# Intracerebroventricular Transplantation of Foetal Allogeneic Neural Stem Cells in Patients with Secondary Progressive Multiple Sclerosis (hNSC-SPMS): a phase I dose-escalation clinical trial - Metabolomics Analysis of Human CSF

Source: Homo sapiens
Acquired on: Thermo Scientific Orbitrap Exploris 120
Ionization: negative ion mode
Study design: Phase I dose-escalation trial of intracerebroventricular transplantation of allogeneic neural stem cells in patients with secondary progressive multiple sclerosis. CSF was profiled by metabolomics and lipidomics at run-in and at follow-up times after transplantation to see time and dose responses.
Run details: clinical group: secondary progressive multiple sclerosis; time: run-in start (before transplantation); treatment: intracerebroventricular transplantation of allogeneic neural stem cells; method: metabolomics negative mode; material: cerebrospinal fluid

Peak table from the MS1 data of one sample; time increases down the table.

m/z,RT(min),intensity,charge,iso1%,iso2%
597.099,2.63,1.2e5,-,-,-
525.201,2.63,7.8e4,-,-,-
695.312,2.64,4.3e5,1,36,-
681.296,2.64,4.1e5,-,-,-
649.053,2.64,2.1e5,-,-,-
613.075,2.64,1.6e5,-,-,-
651.050,2.64,1.2e5,-,-,-
66.010,2.64,1.1e5,-,-,-
171.103,2.64,9.8e4,-,-,-
709.056,2.64,9.7e4,-,-,-
786.110,2.64,8.6e4,-,-,-
573.091,2.64,1.2e6,1,45,57
880.214,2.64,1.0e6,1,56,21
448.063,2.64,1.0e6,-,-,-
600.110,2.64,2.4e5,1,52,-
537.114,2.64,1.4e5,-,-,-
655.050,2.64,1.4e5,1,59,-
721.147,2.64,1.2e5,-,-,-
136.863,2.64,2.7e5,-,-,-
949.143,2.64,1.2e5,1,89,-
957.152,2.64,8.0e4,-,-,-
647.110,2.65,1.2e6,1,61,60
239.202,2.65,9.0e5,-,-,-
298.046,2.65,6.2e5,-,-,-
674.129,2.65,4.6e5,1,55,-
315.058,2.65,3.9e5,-,-,-
387.097,2.65,3.2e5,-,-,-
317.072,2.65,1.6e5,-,-,-
635.055,2.65,7.0e4,-,-,-
894.205,2.65,8.6e5,1,83,60
657.139,2.65,6.9e5,1,53,29
248.080,2.65,4.5e5,-,-,-
891.231,2.65,1.9e5,1,68,75
926.521,2.65,9.5e4,-,-,-
568.089,2.65,7.8e4,-,-,-
132.868,2.66,1.2e6,-,-,-
537.132,2.66,7.4e5,-,-,-
523.117,2.66,5.4e5,-,-,-
160.937,2.66,2.7e5,-,-,-
597.081,2.66,2.6e5,1,38,29
225.032,2.66,1.5e5,-,-,-
349.055,2.66,1.4e5,-,-,-
160.038,2.66,1.2e5,-,-,-
669.121,2.66,9.3e4,-,-,-
375.042,2.66,9.1e4,-,-,-
507.031,2.66,8.5e4,-,-,-
512.362,2.66,7.1e4,-,-,-
725.087,2.66,1.2e6,1,53,63
513.088,2.66,5.3e5,1,32,63
65.015,2.66,5.1e5,-,-,-
477.111,2.66,3.1e5,-,-,-
221.121,2.66,2.3e5,-,-,-
752.106,2.66,2.0e5,-,-,-
135.971,2.66,1.8e5,-,-,-
241.072,2.66,8.9e4,-,-,-
417.322,2.66,6.8e4,-,-,-
789.035,2.67,1.1e6,-,-,-
581.050,2.67,2.0e5,-,-,-
156.912,2.67,1.1e5,-,-,-
89.024,2.68,1.1e6,-,-,-
315.093,2.68,3.4e5,-,-,-
128.035,2.68,2.3e5,-,-,-
854.592,2.68,2.1e5,1,69,-
579.161,2.68,1.9e5,-,-,-
179.056,2.68,1.5e5,-,-,-
874.183,2.68,1.1e5,-,-,-
117.056,2.68,9.8e4,-,-,-
297.244,2.68,8.8e4,-,-,-
367.269,2.68,7.0e4,-,-,-
347.076,2.68,1.4e6,1,15,58
141.017,2.68,1.1e6,-,-,-
816.576,2.68,1.1e6,1,51,-
740.524,2.68,1.1e6,1,66,12
155.002,2.68,8.4e5,-,-,-
802.560,2.68,7.9e5,1,53,-
374.117,2.68,7.8e5,1,26,-
227.202,2.68,7.7e5,-,-,-
239.077,2.68,6.5e5,-,-,-
255.233,2.68,6.1e5,1,24,-
714.508,2.68,5.8e5,1,55,26
283.264,2.68,5.1e5,-,-,-
748.529,2.68,4.9e5,1,58,-
281.070,2.68,4.8e5,-,-,-
792.576,2.68,4.8e5,1,38,-
127.001,2.68,4.7e5,-,-,-
844.607,2.68,4.7e5,1,35,-
375.114,2.68,4.3e5,-,-,-
790.539,2.68,4.2e5,2,143,-
804.575,2.68,4.1e5,1,46,-
391.126,2.68,3.9e5,-,-,-
593.177,2.68,3.9e5,1,53,-
778.560,2.68,3.8e5,1,44,-
764.523,2.68,3.8e5,-,-,-
103.040,2.68,3.7e5,-,-,-
766.539,2.68,3.7e5,2,82,-
750.544,2.68,3.7e5,1,47,-
221.121,2.68,3.7e5,-,-,-
101.024,2.68,3.4e5,-,-,-
868.608,2.68,3.3e5,1,73,-
659.027,2.68,3.3e5,-,-,-
